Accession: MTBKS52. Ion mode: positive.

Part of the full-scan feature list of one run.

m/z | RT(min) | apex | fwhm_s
544.204 | 15.15 | 1.9e1 | 6
538.530 | 15.16 | 4.5e1 | 10
678.463 | 15.16 | 4.4e1 | 4
592.583 | 15.16 | 3.7e1 | 2
512.521 | 15.16 | 3.2e1 | 14
465.270 | 15.16 | 3.1e1 | 5
660.637 | 15.16 | 2.9e1 | 8
624.642 | 15.16 | 2.8e1 | 11
628.574 | 15.16 | 2.0e1 | 6
115.966 | 15.17 | 7.0e1 | 26
165.992 | 15.17 | 5.1e1 | 25
572.511 | 15.17 | 2.6e1 | 4
662.661 | 15.17 | 2.4e1 | 11
609.612 | 15.17 | 2.3e1 | 6
509.478 | 15.17 | 2.2e1 | 3
704.707 | 15.17 | 2.0e1 | 5
666.682 | 15.17 | 1.9e1 | 8
579.557 | 15.17 | 1.9e1 | 4
115.965 | 15.18 | 6.3e1 | 17
617.416 | 15.18 | 6.2e1 | 4
142.990 | 15.18 | 4.4e1 | 44
471.330 | 15.18 | 4.4e1 | 4
590.570 | 15.18 | 3.1e1 | 4
582.600 | 15.18 | 3.0e1 | 5
117.962 | 15.18 | 2.9e1 | 13
496.478 | 15.18 | 2.9e1 | 4
522.506 | 15.18 | 2.9e1 | 6
616.417 | 15.18 | 2.3e1 | 7
637.634 | 15.18 | 2.1e1 | 5
561.515 | 15.18 | 2.1e1 | 4
967.553 | 15.18 | 2.0e1 | 6
767.456 | 15.18 | 1.9e1 | 6
600.416 | 15.19 | 5.0e1 | 4
633.410 | 15.19 | 3.9e1 | 5
824.560 | 15.19 | 2.9e1 | 3
647.442 | 15.19 | 2.1e1 | 4
575.529 | 15.19 | 2.0e1 | 6
688.657 | 15.19 | 2.0e1 | 3
515.357 | 15.20 | 5.8e1 | 11
871.497 | 15.20 | 4.3e1 | 3
648.636 | 15.20 | 3.7e1 | 5
524.516 | 15.20 | 3.6e1 | 8
482.467 | 15.20 | 2.8e1 | 7
591.568 | 15.20 | 2.7e1 | 10
480.448 | 15.20 | 2.1e1 | 8
522.499 | 15.20 | 4.4e1 | 17
541.549 | 15.20 | 2.4e1 | 3
539.538 | 15.20 | 2.3e1 | 10
529.248 | 15.21 | 5.7e1 | 7
568.579 | 15.21 | 3.1e1 | 5
506.472 | 15.21 | 2.9e1 | 10
553.548 | 15.21 | 2.5e1 | 11
630.604 | 15.21 | 2.4e1 | 4
794.554 | 15.21 | 2.0e1 | 4
686.656 | 15.21 | 1.9e1 | 3
552.555 | 15.22 | 4.5e1 | 11
485.291 | 15.22 | 4.1e1 | 7
636.648 | 15.22 | 3.6e1 | 4
664.667 | 15.22 | 3.2e1 | 11
652.645 | 15.22 | 2.4e1 | 5
642.590 | 15.22 | 2.3e1 | 3
567.560 | 15.22 | 2.3e1 | 7
518.455 | 15.22 | 2.1e1 | 5
492.461 | 15.22 | 2.0e1 | 6
100.011 | 15.23 | 5.5e1 | 36
604.584 | 15.23 | 5.1e1 | 13
824.551 | 15.23 | 4.7e1 | 7
674.650 | 15.23 | 3.9e1 | 12
574.533 | 15.23 | 3.9e1 | 13
632.609 | 15.23 | 3.8e1 | 11
676.665 | 15.23 | 2.4e1 | 5
560.513 | 15.24 | 3.7e1 | 11
662.648 | 15.24 | 3.5e1 | 4
575.545 | 15.24 | 2.0e1 | 8
101.009 | 15.25 | 4.8e1 | 21
634.622 | 15.25 | 3.8e1 | 5
608.614 | 15.25 | 3.6e1 | 8
138.981 | 15.25 | 3.4e1 | 15
633.437 | 15.25 | 2.2e1 | 3
581.590 | 15.25 | 2.1e1 | 3
629.169 | 15.25 | 2.1e1 | 5
618.598 | 15.25 | 5.0e1 | 18
284.911 | 15.25 | 3.8e1 | 7
635.624 | 15.25 | 2.8e1 | 6
532.482 | 15.25 | 2.7e1 | 4
110.018 | 15.25 | 2.3e1 | 24
637.645 | 15.25 | 2.0e1 | 6
427.297 | 15.26 | 5.0e1 | 4
526.534 | 15.26 | 3.5e1 | 10
800.534 | 15.26 | 3.1e1 | 3
146.981 | 15.26 | 2.9e1 | 15
498.499 | 15.26 | 2.6e1 | 8
563.539 | 15.26 | 2.5e1 | 8
450.378 | 15.26 | 2.3e1 | 3
652.663 | 15.26 | 2.0e1 | 4
528.552 | 15.26 | 1.9e1 | 4
422.358 | 15.26 | 1.9e1 | 5
272.119 | 15.26 | 1.9e1 | 4
471.328 | 15.27 | 5.7e1 | 6
182.964 | 15.27 | 5.7e1 | 36
590.567 | 15.27 | 4.1e1 | 4
566.568 | 15.27 | 4.0e1 | 9
244.893 | 15.27 | 2.2e1 | 3
600.558 | 15.27 | 2.1e1 | 7
511.505 | 15.27 | 2.1e1 | 12
645.616 | 15.27 | 2.0e1 | 3
535.503 | 15.27 | 1.9e1 | 9
538.533 | 15.28 | 5.7e1 | 8
588.554 | 15.28 | 3.4e1 | 8
453.779 | 15.28 | 3.2e1 | 8
973.551 | 15.28 | 3.1e1 | 8
690.680 | 15.28 | 2.4e1 | 7
799.536 | 15.29 | 5.8e1 | 14
580.581 | 15.29 | 4.8e1 | 14
393.207 | 15.29 | 4.4e1 | 3
100.957 | 15.29 | 3.2e1 | 13
602.561 | 15.29 | 2.9e1 | 5
688.679 | 15.29 | 2.5e1 | 5
542.555 | 15.29 | 2.4e1 | 3
572.506 | 15.29 | 2.3e1 | 4
559.394 | 15.29 | 2.0e1 | 4
101.965 | 15.29 | 1.9e1 | 3
799.527 | 15.30 | 6.0e1 | 7
596.610 | 15.30 | 5.4e1 | 9
223.989 | 15.30 | 4.5e1 | 22
508.490 | 15.30 | 4.2e1 | 15
590.558 | 15.30 | 3.8e1 | 8
531.272 | 15.30 | 3.6e1 | 6
520.485 | 15.30 | 3.3e1 | 18
676.661 | 15.30 | 2.7e1 | 3
539.189 | 15.30 | 2.2e1 | 4
559.130 | 15.31 | 8.0e1 | 4
592.264 | 15.31 | 6.9e1 | 5
608.617 | 15.31 | 4.9e1 | 6
595.603 | 15.31 | 4.9e1 | 9
648.644 | 15.31 | 3.5e1 | 8
371.100 | 15.31 | 3.2e1 | 3
641.247 | 15.31 | 3.1e1 | 3
582.212 | 15.31 | 3.1e1 | 3
630.586 | 15.31 | 2.9e1 | 3
593.582 | 15.31 | 2.8e1 | 6
339.287 | 15.31 | 2.5e1 | 4
660.645 | 15.31 | 2.4e1 | 5
554.438 | 15.31 | 2.3e1 | 4
584.613 | 15.31 | 1.9e1 | 9
441.321 | 15.31 | 6.7e1 | 6
463.304 | 15.31 | 5.7e1 | 5
534.501 | 15.31 | 4.2e1 | 6
624.634 | 15.31 | 3.5e1 | 5
625.270 | 15.31 | 2.7e1 | 4
495.293 | 15.31 | 2.7e1 | 4
479.293 | 15.31 | 2.3e1 | 4
156.993 | 15.31 | 2.2e1 | 16
709.118 | 15.31 | 2.0e1 | 4
597.283 | 15.31 | 2.0e1 | 3
794.565 | 15.31 | 1.9e1 | 5
599.410 | 15.32 | 5.7e1 | 8
622.626 | 15.32 | 5.0e1 | 9
142.993 | 15.32 | 3.6e1 | 5
607.597 | 15.32 | 2.8e1 | 7
586.532 | 15.32 | 2.6e1 | 4
470.466 | 15.32 | 2.1e1 | 9
422.352 | 15.33 | 2.1e1 | 6
600.422 | 15.34 | 6.4e1 | 5
529.257 | 15.34 | 4.5e1 | 8
633.421 | 15.34 | 4.3e1 | 2
548.524 | 15.34 | 4.1e1 | 3
636.640 | 15.34 | 4.1e1 | 4
577.555 | 15.34 | 2.8e1 | 7
117.962 | 15.34 | 2.6e1 | 4
544.486 | 15.34 | 2.2e1 | 6
518.467 | 15.34 | 2.0e1 | 3
541.548 | 15.35 | 2.2e1 | 5
427.300 | 15.36 | 6.0e1 | 7
512.524 | 15.36 | 3.8e1 | 5
660.637 | 15.36 | 3.2e1 | 6
637.636 | 15.36 | 2.7e1 | 3
427.307 | 15.36 | 6.3e1 | 8
576.553 | 15.36 | 5.1e1 | 17
593.573 | 15.36 | 2.9e1 | 4
581.578 | 15.36 | 2.6e1 | 4
622.624 | 15.37 | 4.9e1 | 4
529.249 | 15.37 | 4.8e1 | 4
101.507 | 15.37 | 4.4e1 | 31
618.599 | 15.37 | 3.8e1 | 3
610.628 | 15.37 | 3.5e1 | 12
508.480 | 15.37 | 3.5e1 | 6
284.913 | 15.37 | 3.3e1 | 6
646.622 | 15.38 | 3.6e1 | 3
786.495 | 15.38 | 2.9e1 | 4
528.549 | 15.38 | 2.3e1 | 6
800.539 | 15.38 | 2.0e1 | 6
601.542 | 15.38 | 2.0e1 | 5
540.550 | 15.39 | 4.0e1 | 3
515.360 | 15.39 | 3.8e1 | 2
658.620 | 15.39 | 2.9e1 | 11
565.561 | 15.39 | 2.6e1 | 5
506.464 | 15.39 | 2.3e1 | 4
661.646 | 15.39 | 1.9e1 | 10
578.568 | 15.40 | 5.2e1 | 6
634.627 | 15.40 | 4.4e1 | 8
602.564 | 15.40 | 4.2e1 | 5
644.613 | 15.40 | 3.1e1 | 15
550.534 | 15.41 | 6.3e1 | 22
624.646 | 15.41 | 4.7e1 | 6
534.506 | 15.41 | 4.3e1 | 6
471.324 | 15.41 | 3.8e1 | 4
520.491 | 15.41 | 3.7e1 | 16
606.593 | 15.42 | 5.3e1 | 5
524.512 | 15.42 | 4.7e1 | 4
317.283 | 15.42 | 4.4e1 | 4
563.539 | 15.42 | 3.1e1 | 7
138.980 | 15.42 | 3.0e1 | 5
223.991 | 15.42 | 3.0e1 | 4
532.495 | 15.42 | 2.5e1 | 10
605.586 | 15.42 | 2.5e1 | 4
733.444 | 15.42 | 6.6e1 | 6
592.576 | 15.42 | 5.4e1 | 15
508.277 | 15.42 | 5.2e1 | 14
561.522 | 15.42 | 2.0e1 | 10
574.527 | 15.43 | 3.7e1 | 5
165.994 | 15.43 | 3.5e1 | 17
678.683 | 15.43 | 2.3e1 | 4
527.535 | 15.43 | 2.2e1 | 10
100.959 | 15.43 | 2.2e1 | 12
827.488 | 15.43 | 2.1e1 | 7
383.277 | 15.44 | 6.8e1 | 9
775.457 | 15.44 | 5.3e1 | 5
449.261 | 15.44 | 3.0e1 | 6
485.285 | 15.44 | 1.9e1 | 8
536.524 | 15.45 | 5.4e1 | 5
581.587 | 15.45 | 2.9e1 | 3
484.486 | 15.45 | 2.4e1 | 18
534.498 | 15.46 | 4.5e1 | 8
512.515 | 15.46 | 4.4e1 | 9
529.250 | 15.46 | 3.6e1 | 10
245.882 | 15.46 | 3.3e1 | 5
887.522 | 15.46 | 3.1e1 | 4
337.274 | 15.46 | 2.6e1 | 10
731.431 | 15.46 | 2.1e1 | 2
542.215 | 15.46 | 1.9e1 | 5
453.784 | 15.46 | 1.9e1 | 3
526.528 | 15.47 | 4.3e1 | 7
522.497 | 15.47 | 4.3e1 | 5
664.676 | 15.47 | 3.6e1 | 10
579.566 | 15.47 | 3.6e1 | 6
494.465 | 15.47 | 3.1e1 | 5
704.700 | 15.47 | 2.9e1 | 9
611.630 | 15.47 | 2.7e1 | 5
523.512 | 15.47 | 2.2e1 | 21
618.590 | 15.47 | 4.8e1 | 7
648.633 | 15.47 | 4.5e1 | 5
560.517 | 15.47 | 3.8e1 | 13
623.639 | 15.47 | 3.1e1 | 7
471.330 | 15.47 | 3.0e1 | 7
570.603 | 15.47 | 2.7e1 | 4
656.608 | 15.47 | 2.5e1 | 5
647.634 | 15.47 | 2.2e1 | 4
729.420 | 15.48 | 7.8e1 | 4
548.515 | 15.48 | 5.5e1 | 13
730.442 | 15.48 | 5.0e1 | 4
101.009 | 15.48 | 2.8e1 | 20
702.683 | 15.48 | 2.7e1 | 12
617.580 | 15.48 | 2.2e1 | 4
558.504 | 15.48 | 2.2e1 | 5
470.472 | 15.48 | 1.9e1 | 5
564.549 | 15.49 | 6.8e1 | 4
568.574 | 15.49 | 4.8e1 | 16
182.963 | 15.49 | 4.4e1 | 32
531.271 | 15.49 | 4.1e1 | 13
644.604 | 15.49 | 3.1e1 | 3
525.516 | 15.49 | 2.5e1 | 6
103.958 | 15.49 | 2.1e1 | 26
117.963 | 15.49 | 2.0e1 | 12
712.660 | 15.49 | 1.9e1 | 6
674.650 | 15.50 | 3.2e1 | 11
672.639 | 15.50 | 2.8e1 | 16
692.716 | 15.50 | 2.6e1 | 4
652.679 | 15.50 | 2.6e1 | 4
654.615 | 15.50 | 2.4e1 | 5
471.243 | 15.50 | 2.4e1 | 6
927.234 | 15.50 | 2.3e1 | 7
335.315 | 15.50 | 2.2e1 | 4
631.597 | 15.50 | 1.9e1 | 4
601.552 | 15.50 | 1.9e1 | 7
423.314 | 15.51 | 6.4e1 | 5
463.303 | 15.51 | 4.5e1 | 5
624.648 | 15.51 | 4.1e1 | 4
442.327 | 15.51 | 3.5e1 | 4
505.256 | 15.51 | 3.1e1 | 3
619.596 | 15.51 | 2.7e1 | 5
537.518 | 15.51 | 2.7e1 | 13
686.663 | 15.51 | 2.7e1 | 12
550.540 | 15.52 | 5.5e1 | 5
660.647 | 15.52 | 3.9e1 | 2
624.638 | 15.52 | 3.7e1 | 6
633.606 | 15.52 | 3.1e1 | 6
614.573 | 15.52 | 2.8e1 | 8
146.983 | 15.52 | 2.3e1 | 4
700.678 | 15.52 | 2.1e1 | 13
597.608 | 15.52 | 2.1e1 | 5
636.645 | 15.53 | 5.4e1 | 10
622.617 | 15.53 | 4.9e1 | 4
602.561 | 15.53 | 4.7e1 | 6
427.305 | 15.53 | 3.8e1 | 6
565.553 | 15.53 | 3.7e1 | 12
676.678 | 15.53 | 3.4e1 | 10
656.619 | 15.53 | 3.3e1 | 4
607.594 | 15.53 | 3.1e1 | 3
658.620 | 15.53 | 3.0e1 | 8
666.694 | 15.53 | 3.0e1 | 5
702.696 | 15.53 | 2.1e1 | 8
580.576 | 15.53 | 6.6e1 | 16
594.593 | 15.53 | 5.7e1 | 8
633.613 | 15.53 | 3.6e1 | 7
650.655 | 15.54 | 4.2e1 | 5
591.566 | 15.54 | 3.4e1 | 5
675.662 | 15.54 | 2.5e1 | 3
498.492 | 15.54 | 2.5e1 | 5
555.571 | 15.54 | 2.5e1 | 10
588.554 | 15.55 | 5.6e1 | 12
596.607 | 15.55 | 4.9e1 | 11
284.917 | 15.55 | 3.0e1 | 4
706.700 | 15.55 | 2.6e1 | 5
541.556 | 15.55 | 2.4e1 | 12
701.673 | 15.55 | 2.2e1 | 4
547.499 | 15.55 | 2.1e1 | 9
659.636 | 15.55 | 2.0e1 | 6
508.487 | 15.56 | 4.4e1 | 14
553.558 | 15.56 | 3.4e1 | 5
604.578 | 15.57 | 5.2e1 | 12
568.584 | 15.57 | 4.3e1 | 3
165.990 | 15.57 | 3.2e1 | 8
537.525 | 15.57 | 3.1e1 | 6
665.675 | 15.57 | 2.3e1 | 7
590.562 | 15.58 | 5.6e1 | 11
607.601 | 15.58 | 3.9e1 | 2
647.629 | 15.58 | 3.4e1 | 10
563.532 | 15.58 | 3.2e1 | 5
586.548 | 15.58 | 2.6e1 | 3
539.543 | 15.58 | 2.6e1 | 6
570.589 | 15.58 | 2.4e1 | 6
511.504 | 15.58 | 2.3e1 | 8
643.591 | 15.58 | 2.0e1 | 4
615.569 | 15.58 | 2.0e1 | 3
582.600 | 15.58 | 4.4e1 | 8
660.636 | 15.58 | 4.3e1 | 5
145.956 | 15.58 | 3.9e1 | 7
579.571 | 15.58 | 3.9e1 | 6
560.518 | 15.58 | 3.9e1 | 29
245.884 | 15.58 | 3.0e1 | 10
663.674 | 15.58 | 2.8e1 | 5
619.589 | 15.58 | 2.6e1 | 3
689.668 | 15.58 | 2.4e1 | 7
639.683 | 15.58 | 2.1e1 | 6
679.686 | 15.58 | 2.1e1 | 7
615.403 | 15.59 | 5.3e1 | 5
574.531 | 15.59 | 4.8e1 | 22
600.550 | 15.59 | 3.5e1 | 5
688.675 | 15.59 | 3.0e1 | 4
700.664 | 15.59 | 2.6e1 | 6
665.413 | 15.59 | 2.5e1 | 5
549.532 | 15.59 | 2.5e1 | 3
633.419 | 15.60 | 5.1e1 | 6
638.655 | 15.60 | 4.1e1 | 10
551.543 | 15.60 | 3.3e1 | 4
317.210 | 15.60 | 3.1e1 | 4
590.573 | 15.61 | 5.1e1 | 5
383.266 | 15.61 | 4.9e1 | 9
633.408 | 15.61 | 4.6e1 | 6
649.408 | 15.61 | 4.4e1 | 6
630.598 | 15.61 | 4.3e1 | 3
510.495 | 15.61 | 3.8e1 | 3
621.612 | 15.61 | 3.6e1 | 7
572.516 | 15.61 | 3.2e1 | 7
625.636 | 15.61 | 2.4e1 | 5
243.888 | 15.62 | 5.4e1 | 11
610.618 | 15.62 | 5.1e1 | 5
548.513 | 15.62 | 5.1e1 | 13
186.984 | 15.62 | 4.3e1 | 22
546.507 | 15.62 | 3.1e1 | 8
656.609 | 15.62 | 3.0e1 | 4
223.991 | 15.62 | 3.0e1 | 10
673.641 | 15.62 | 2.7e1 | 4
661.440 | 15.62 | 2.3e1 | 9
564.542 | 15.63 | 6.7e1 | 7
540.545 | 15.63 | 5.7e1 | 15
593.580 | 15.63 | 3.7e1 | 11
939.598 | 15.63 | 3.6e1 | 5
645.615 | 15.63 | 2.6e1 | 4
117.958 | 15.63 | 1.9e1 | 6
496.485 | 15.64 | 3.3e1 | 5
643.602 | 15.64 | 2.1e1 | 4
486.265 | 15.64 | 2.0e1 | 8
685.626 | 15.64 | 1.9e1 | 3
538.530 | 15.64 | 7.3e1 | 9
552.549 | 15.64 | 6.9e1 | 26
608.603 | 15.64 | 5.9e1 | 6
605.575 | 15.64 | 3.9e1 | 8
630.590 | 15.64 | 3.8e1 | 5
